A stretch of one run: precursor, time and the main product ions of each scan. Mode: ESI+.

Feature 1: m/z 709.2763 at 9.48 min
145.0649 47
148.0393 339
150.0533 58
161.0950 132
166.0499 591
167.0545 44
187.0733 123
232.0954 136
349.1421 56
397.1403 1000
398.1442 320
399.1425 56
404.1104 161
460.1767 168
461.1836 45
478.1812 51
707.3891 177
707.7294 129
709.2765 69

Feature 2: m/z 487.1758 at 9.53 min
119.0854 41
175.0390 93
177.0560 62
189.0546 63
203.0355 117
203.0665 48
217.0486 57
227.0692 62
229.0852 147
243.0971 79
245.0827 1000
246.0856 108
253.0829 63
259.0964 196
260.1023 44
285.1103 58
313.1440 73
431.1125 91
484.3854 43
485.2864 50
487.1750 340

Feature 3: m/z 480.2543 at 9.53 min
81.0707 42
85.0643 47
95.0827 66
97.0999 56
109.1008 59
155.0130 63
169.1279 51
181.0887 128
182.0931 70
183.0412 214
184.1132 73
196.1114 282
197.1152 99
198.1240 55
201.0535 83
210.1311 54
213.0530 75
241.0851 68
245.0804 55
251.0674 552
252.0674 62
252.1755 404
253.1767 79
257.0788 65
262.1563 43
267.0642 42
269.0837 110
311.1263 349
312.1325 116
353.3061 1000
354.3104 271
424.1902 267
425.1903 90
436.3429 46
478.3302 49
480.2491 203

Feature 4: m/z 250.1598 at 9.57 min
120.0851 21
121.0990 20
133.0290 22
133.0640 24
143.0716 29
161.0285 28
179.0716 17
180.0837 65
181.0883 107
182.0948 42
188.0077 27
192.1023 19
194.0989 73
195.0707 40
205.0869 73
205.1200 91
206.0904 38
206.1203 19
207.0759 32
207.1055 22
208.0684 22
208.1134 53
211.0344 17
214.1185 40
215.1214 22
218.0953 56
220.0098 20
220.1133 303
221.1133 81
231.1046 33
232.1131 20
233.1238 26
234.1287 355
235.1342 359
236.1319 34
250.1614 1000

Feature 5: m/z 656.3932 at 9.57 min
119.0850 58
142.0668 46
168.0807 74
172.0733 55
181.0909 200
182.0955 80
195.0957 40
196.1115 177
197.1163 56
212.1089 39
214.1228 335
224.1074 40
229.0873 64
233.0810 81
243.1193 44
266.1545 115
284.1631 172
285.1672 67
302.1766 112
303.1792 53
306.1477 408
307.1438 56
321.1455 42
325.2498 44
327.1467 56
335.1227 42
373.2323 309
374.2426 93
375.2318 52
403.1911 52
427.2218 70
493.2756 40
653.2798 92
653.3185 67
654.3342 50
656.3937 1000

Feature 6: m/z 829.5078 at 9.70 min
250.1596 90
259.0964 30
381.2024 36
427.2259 704
428.2289 199
429.2301 29
519.2925 106
520.2929 49
551.2830 93
665.4550 33
827.5114 172
829.5068 1000

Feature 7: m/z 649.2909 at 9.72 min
95.0853 41
167.0736 49
189.0544 110
194.0955 46
196.1140 110
237.1175 52
243.1005 54
250.1193 58
250.1584 43
254.1179 164
264.1339 42
265.1448 58
266.1462 42
280.1679 154
282.0722 46
284.0562 119
299.1716 41
310.0689 156
310.1085 177
323.0779 71
324.0905 94
325.0964 56
338.1049 308
339.1100 91
340.1184 312
341.1202 51
367.2318 68
390.1058 107
403.1849 95
404.1955 73
405.2466 48
420.1466 177
421.1919 54
557.1503 42
647.3312 44
649.2893 1000

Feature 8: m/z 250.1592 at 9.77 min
81.0706 34
98.9729 30
153.0576 36
153.8809 36
155.0867 127
156.0795 30
157.0996 37
177.1267 40
179.0882 33
180.0827 162
188.8813 36
192.0932 56
193.1014 33
194.0976 110
195.1020 65
196.1105 53
200.0624 44
203.0683 33
204.0823 39
205.0870 211
206.0932 44
218.1017 65
219.1036 102
220.1127 431
221.1149 61
222.0816 36
222.1328 50
224.1486 30
231.8831 28
232.1145 28
234.1267 373
235.0973 36
235.1337 490
236.1378 160
248.1450 82
250.1609 1000

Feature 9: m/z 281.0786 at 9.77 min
85.0636 122
116.9748 211
121.0981 118
128.1089 131
140.9909 156
149.0156 68
149.0940 190
168.1448 156
182.1529 118
193.0157 97
198.1940 169
200.9768 118
208.1111 101
214.9010 55
219.0963 156
239.1024 143
241.0465 122
263.2391 97
265.2570 139
268.1133 177
281.0765 1000

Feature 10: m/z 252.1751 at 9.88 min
117.0734 42
121.1004 68
134.0370 54
139.0527 66
140.0603 65
152.0582 44
159.1160 73
168.0843 117
179.0710 96
180.0804 101
181.0880 320
181.1257 51
182.0963 80
184.1066 126
192.0800 51
193.0794 38
194.0948 63
194.1198 80
195.0659 124
195.1090 93
196.0798 33
196.1125 582
205.0463 44
205.0887 42
206.0930 77
221.1139 61
222.1301 70
230.1906 45
230.7367 59
231.8115 37
231.9071 30
236.1429 54
237.1492 103
238.1584 40
239.0957 52
252.1769 1000

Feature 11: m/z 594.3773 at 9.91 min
313.1451 31
313.2069 34
349.1400 25
350.2202 27
354.2082 34
382.2074 38
403.1905 33
410.7571 27
419.2181 27
431.1889 64
431.2271 29
432.2386 30
433.1862 25
433.2343 52
445.2010 83
446.2072 98
447.2230 49
459.2169 49
460.2233 126
461.2297 73
462.2312 32
467.2987 24
467.7961 52
491.2438 43
505.2219 94
506.2170 31
533.2552 192
534.2580 99
537.3436 28
580.3796 71
580.8784 27
591.2564 74
591.3370 31
591.3871 29
592.2548 29
594.3774 1000

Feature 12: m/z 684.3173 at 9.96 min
115.0757 96
121.0290 289
150.0541 177
151.0576 74
161.1317 173
163.1436 70
166.0513 233
175.0355 146
203.0707 348
204.0738 56
225.0720 54
229.0877 273
233.0798 108
271.0939 52
278.1040 409
279.1074 58
280.1128 73
313.1473 70
317.2112 53
333.2012 49
349.2078 81
367.2012 53
389.2346 68
405.2206 48
427.2242 147
440.2408 1000
441.2476 339
442.1131 52
442.2594 170
680.4761 62
681.3868 82
681.4220 64
681.4800 114
682.3046 466
682.3675 49
684.3184 694

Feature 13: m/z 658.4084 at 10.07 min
142.0660 34
168.0829 41
181.0887 230
182.0956 46
196.1131 213
197.1180 79
202.1203 38
214.1204 201
224.1093 57
229.0858 46
238.1583 32
250.1613 36
256.1723 43
258.1808 38
265.0829 39
266.1549 94
284.1644 257
302.1772 94
306.1464 423
307.1521 63
351.1568 42
375.2495 348
376.2511 83
419.2186 121
420.2250 82
494.2329 38
495.2437 114
496.2303 44
581.2480 49
582.2364 42
610.2363 35
655.2737 172
655.3480 66
656.2762 96
656.3843 53
658.4088 1000

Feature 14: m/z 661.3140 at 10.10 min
181.0887 67
196.1119 99
265.0844 62
266.1548 83
306.1510 25
351.1575 191
352.1632 86
381.2079 100
382.2128 30
419.2185 633
420.2237 160
658.4149 43
659.3094 26
659.4157 29
661.3135 1000

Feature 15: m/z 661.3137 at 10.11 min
181.0883 33
265.0840 56
351.1572 279
352.1595 55
381.2092 45
419.2206 692
420.2227 216
421.2315 40
661.3149 1000

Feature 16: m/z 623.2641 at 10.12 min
135.0443 116
175.0406 98
187.0360 121
189.0547 149
203.0711 116
215.0316 160
217.1212 127
233.1162 116
243.0619 94
252.1727 104
255.0635 122
257.0832 367
258.0823 98
259.0973 227
265.0866 103
271.0992 95
297.1189 242
311.1297 147
313.1416 282
326.1364 186
354.1383 303
356.1475 108
381.2967 102
471.1082 105
483.1087 104
487.1393 1000
488.1390 306
499.1389 307
500.1458 117
555.2018 903
556.2073 261
567.2242 90
620.3203 162
620.3616 221
621.3168 281
621.3870 121

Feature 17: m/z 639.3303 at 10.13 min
121.0279 590
122.0308 115
165.1266 115
168.0789 163
181.0887 323
182.0972 143
187.0417 122
187.0766 410
189.0562 170
189.0916 126
196.1119 317
203.0711 610
217.1234 128
229.0851 151
232.0961 398
233.1129 119
243.1060 158
245.0796 147
248.1395 121
266.1519 690
284.1630 231
381.3110 174
394.2423 745
395.2417 168
476.2207 183
503.2327 163
515.2387 134
531.2409 271
535.2486 138
549.2602 221
553.2578 211
559.2354 161
591.2582 252
636.2971 161
637.3063 1000
637.4310 133

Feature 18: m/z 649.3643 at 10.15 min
105.0335 257
254.1185 1000
255.1221 153

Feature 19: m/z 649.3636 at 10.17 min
105.0332 428
254.1186 1000
255.1219 160
649.3671 51

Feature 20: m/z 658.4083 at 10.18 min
95.0846 36
181.0876 149
182.0935 24
196.1128 170
202.1300 32
214.1192 33
228.1339 28
229.0891 25
233.1206 24
249.9719 30
251.0693 48
260.1593 23
266.1595 67
284.1667 103
285.1681 33
302.1797 92
303.1850 24
306.1100 28
306.1471 240
309.0931 34
331.2759 24
375.2505 431
376.2536 109
403.1873 46
417.2097 66
418.2010 28
427.2229 100
428.2229 25
537.2319 53
538.2356 33
613.2388 27
655.2952 40
655.3604 24
655.4177 29
656.3223 35
658.4095 1000

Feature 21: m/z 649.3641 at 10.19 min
105.0342 372
166.0501 56
254.1184 1000
255.1211 212
339.1141 44

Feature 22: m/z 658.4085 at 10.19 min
111.0519 40
135.1179 39
145.0605 37
158.9902 48
181.0863 140
194.0959 47
196.1111 166
201.0552 43
209.1046 45
214.1210 108
234.1282 55
248.1380 52
259.1025 71
268.0660 44
302.1720 48
303.1829 48
306.1476 259
307.1513 149
324.1183 39
334.1140 58
336.1876 43
375.2488 312
376.2265 42
383.1732 37
396.2547 108
403.1923 134
415.1125 42
419.2228 50
427.2303 73
428.2329 79
460.2102 43
500.1711 38
655.2816 50
655.3301 50
656.4241 49
658.4106 1000

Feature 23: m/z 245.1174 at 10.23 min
107.0882 45
131.0504 254
132.0509 50
133.0662 70
154.0184 49
159.0418 56
187.0396 103
189.0537 999
190.0616 165
202.0595 164
203.0723 41
205.1946 45
215.0605 43
243.0991 74
245.1196 1000

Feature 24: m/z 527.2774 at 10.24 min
119.0876 10
133.1022 20
161.1315 33
162.1367 13
187.1529 11
189.0532 24
190.0574 9
203.0687 10
234.1357 7
239.0909 9
257.0803 8
259.0945 8
267.1009 12
281.0716 7
281.1406 16
299.0952 9
299.1719 8
347.9629 10
356.2482 97
356.7485 47
357.1590 7
357.2457 18
365.1360 85
365.2551 25
365.7495 9
366.1530 14
366.2468 10
375.2670 7
376.7662 8
425.2105 127
426.2122 53
524.3593 7
525.2630 9
525.3095 8
525.3578 19
527.2784 1000

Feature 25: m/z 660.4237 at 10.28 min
107.0470 74
142.0667 139
175.1096 87
181.0877 153
196.1123 162
198.1262 230
203.0328 97
215.0357 65
229.0850 141
235.1292 222
241.0479 86
245.0833 247
255.0648 65
255.1018 65
257.0809 225
265.0838 163
266.1575 98
271.0967 162
308.1606 352
313.1438 703
314.1473 121
315.1895 87
323.2231 69
341.1230 65
371.2214 66
375.2510 523
376.2560 92
381.2107 134
403.1852 161
417.2027 678
418.2068 91
508.2502 67
573.2433 78
646.3530 93
658.4054 363
660.4247 1000

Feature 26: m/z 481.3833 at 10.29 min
81.0341 8
81.0732 8
123.0451 15
127.0126 7
149.1261 6
155.0113 12
162.1377 7
183.0456 8
250.9741 7
251.0678 152
252.0707 34
253.0815 13
259.1215 6
261.1910 7
269.0791 22
270.0767 10
279.0291 6
322.1791 13
323.2198 14
341.2277 7
353.3190 7
354.3166 6
359.2481 11
412.3162 6
427.0257 6
441.1147 18
443.2651 8
445.2174 7
462.3961 7
463.3569 10
478.3395 18
479.2426 18
479.3482 99
481.3847 1000

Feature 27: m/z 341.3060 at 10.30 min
81.0687 158
85.1000 162
98.1356 127
121.0245 132
123.0409 202
123.1163 158
133.0995 110
141.0567 110
163.0774 136
175.0412 149
175.1145 158
185.1304 149
187.0835 219
229.0490 154
229.0826 443
230.0915 180
243.1779 149
257.0810 140
265.1479 136
267.1147 110
276.9878 154
284.0537 127
284.0915 206
285.0899 118
285.2787 158
299.1647 101
305.1448 127
317.1778 149
320.1732 184
336.1425 158
336.9393 114
337.1500 154
339.1450 298
339.2766 140
339.3598 132
341.3085 1000

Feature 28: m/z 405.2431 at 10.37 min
197.0590 33
211.0779 35
213.0554 23
227.0716 90
228.0746 26
243.1018 429
244.1068 48
335.1286 23
403.1852 26
405.2431 1000

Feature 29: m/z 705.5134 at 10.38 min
93.0718 11
121.0256 15
123.0449 11
171.0430 10
181.0920 18
182.0956 11
186.1306 10
213.0467 11
248.1504 11
257.1467 10
263.1068 11
265.0951 11
277.1082 10
300.1652 15
313.1524 14
321.1446 11
335.1174 11
338.1021 18
349.1465 14
387.2316 14
405.2542 12
437.7000 15
445.2799 12
457.2654 11
499.1317 10
503.3197 15
562.3645 12
576.5136 15
613.2028 11
684.4125 12
702.3974 15
702.4726 23
703.2869 20
703.3598 23
703.4752 29
705.5139 1000

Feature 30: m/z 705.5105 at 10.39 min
132.1003 65
174.0711 38
177.0612 71
243.1028 54
251.0649 73
259.0951 89
266.0466 38
276.1835 39
281.0850 142
304.2748 46
310.3266 42
313.1437 58
324.1543 38
338.1024 53
339.2791 45
349.1436 41
360.3291 39
362.0625 41
385.2546 43
387.2223 38
394.2370 37
405.2439 47
503.3175 41
509.4727 41
529.4752 40
575.5114 58
576.4943 58
587.2618 56
589.2422 47
593.4864 45
597.2859 46
668.3336 38
702.4031 61
703.4223 81
703.4701 72
705.5133 1000

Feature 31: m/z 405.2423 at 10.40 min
185.0611 10
199.0768 10
211.0776 19
227.0709 43
243.1013 247
244.1045 49
335.1266 25
373.2156 20
403.1849 21
405.2434 1000

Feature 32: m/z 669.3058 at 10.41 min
87.0809 103
99.0428 82
125.0592 81
203.0344 120
215.0345 178
215.0688 192
231.0637 290
241.0484 77
243.0668 277
243.1720 123
245.0846 106
255.0653 427
257.0815 1000
258.0905 127
269.0815 122
271.0938 84
273.0636 87
297.1147 150
301.1096 110
311.1272 471
312.1359 126
313.1430 441
314.1484 119
345.2421 281
346.2417 125
349.1417 150
358.1810 123
501.1553 103
511.1311 118
555.1990 510
556.2157 134
567.2089 241
568.1976 184
623.2723 99
667.4641 109
669.2975 148

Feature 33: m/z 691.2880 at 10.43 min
105.0352 31
123.0803 38
123.1212 31
127.0783 21
147.0465 23
161.1293 25
178.1330 21
229.0887 34
257.0858 23
299.0536 22
301.1903 22
313.1287 23
325.1218 25
334.1169 46
335.1260 379
336.1288 108
337.1064 46
337.1389 44
338.1016 25
351.1229 29
353.1418 33
367.1044 24
369.1146 31
373.6610 22
379.1544 70
391.2411 21
403.1825 29
404.1864 33
423.2458 23
530.6785 23
531.2474 22
671.4023 34
688.3517 41
689.3747 33
689.4961 96
691.2870 1000

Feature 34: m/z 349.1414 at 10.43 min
83.0876 62
123.0777 85
127.0639 37
132.0531 38
141.8407 38
167.0645 35
175.0435 87
181.1220 47
195.0343 27
195.0988 55
203.9861 22
204.9919 37
216.0887 51
238.0839 24
245.0765 37
264.1344 54
287.0918 28
301.0372 45
305.1772 56
324.0514 40
327.1138 44
329.1402 32
330.2757 28
337.0640 45
347.1339 49
349.1448 1000

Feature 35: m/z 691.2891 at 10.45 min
95.0869 117
135.0455 109
155.1048 106
162.1329 120
213.0552 128
221.1245 123
222.0966 123
228.0943 144
251.0697 199
256.0790 106
272.1814 123
283.1112 114
284.0631 112
305.3254 109
335.1273 267
336.1347 166
377.2407 123
407.2256 106
432.3279 109
450.2433 144
464.2525 161
468.2527 106
481.7363 117
532.8019 147
589.4575 112
671.4142 240
671.5619 106
672.3971 267
673.4093 117
674.3918 114
687.3348 125
688.3502 125
688.4840 283
689.3672 193
689.4982 311
691.2986 1000

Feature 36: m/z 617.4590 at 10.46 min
99.0433 26
99.0922 26
121.0294 26
123.1167 28
137.0608 39
137.1338 26
139.1482 26
155.1052 33
161.1274 26
175.0360 24
181.0923 24
186.1034 30
204.1827 28
215.2406 32
245.0775 45
252.1837 28
259.0974 24
259.1976 43
268.1644 27
291.1301 28
291.2240 31
295.1476 33
334.2499 30
362.0886 28
370.1111 26
491.3708 77
492.3743 30
503.2155 25
550.3174 28
551.2610 37
570.3580 28
593.8782 29
614.2756 38
615.2385 76
615.4672 33
617.4602 1000

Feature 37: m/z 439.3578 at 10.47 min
105.0774 160
109.1001 182
111.1181 177
115.9722 182
123.0384 160
133.1009 312
137.0594 173
149.1360 238
157.1237 238
160.1231 260
161.1315 420
166.9113 160
175.1445 169
189.1660 264
190.1715 182
191.1809 1000
201.1617 238
203.1795 515
204.1868 169
205.1941 277
207.1409 182
217.0106 169
246.0834 165
247.1703 320
249.1823 398
267.2122 160
278.2039 160
287.1603 273
309.0913 182
354.1557 177
392.2046 182
423.3627 186
426.0981 221
437.1928 208
437.3638 177
439.3611 823

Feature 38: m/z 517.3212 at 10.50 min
184.1112 43
220.1113 116
221.1153 60
234.1271 179
235.1339 211
236.1436 40
250.1597 1000
251.1621 222
445.2662 64

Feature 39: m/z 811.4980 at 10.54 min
97.0998 28
109.0999 25
117.0714 22
147.1150 30
151.0360 30
157.1016 30
165.0921 29
184.0752 84
192.0834 28
193.0871 22
194.1035 34
198.1282 25
203.0710 30
229.0887 79
234.1272 55
235.1354 65
250.1590 112
251.1600 25
264.1422 26
314.1498 35
315.1978 30
365.2350 24
441.1898 26
485.2751 24
519.2960 144
520.2996 78
533.2731 121
534.2766 52
536.4033 23
739.4714 25
807.1214 23
807.5330 25
809.1718 30
809.4208 44
809.5173 28
811.4988 1000

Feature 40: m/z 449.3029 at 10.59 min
85.0994 89
99.0832 94
105.0707 89
125.0605 89
155.0115 589
164.0847 110
164.9561 76
181.0823 191
183.0420 1000
184.1146 94
193.1037 97
203.0637 73
211.0923 105
219.1347 79
239.0013 107
243.1075 76
251.0679 81
255.2129 71
257.0883 97
259.1315 76
265.0887 113
281.0696 105
299.0419 84
303.0995 94
315.1310 76
349.2893 73
378.6968 84
379.2173 99
381.0600 92
383.8501 102
413.3608 97
429.1211 73
433.3299 131
446.3217 84
446.3860 170
449.3032 144

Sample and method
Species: Citrus sinensis
Instrument: maXis 4G
Preparation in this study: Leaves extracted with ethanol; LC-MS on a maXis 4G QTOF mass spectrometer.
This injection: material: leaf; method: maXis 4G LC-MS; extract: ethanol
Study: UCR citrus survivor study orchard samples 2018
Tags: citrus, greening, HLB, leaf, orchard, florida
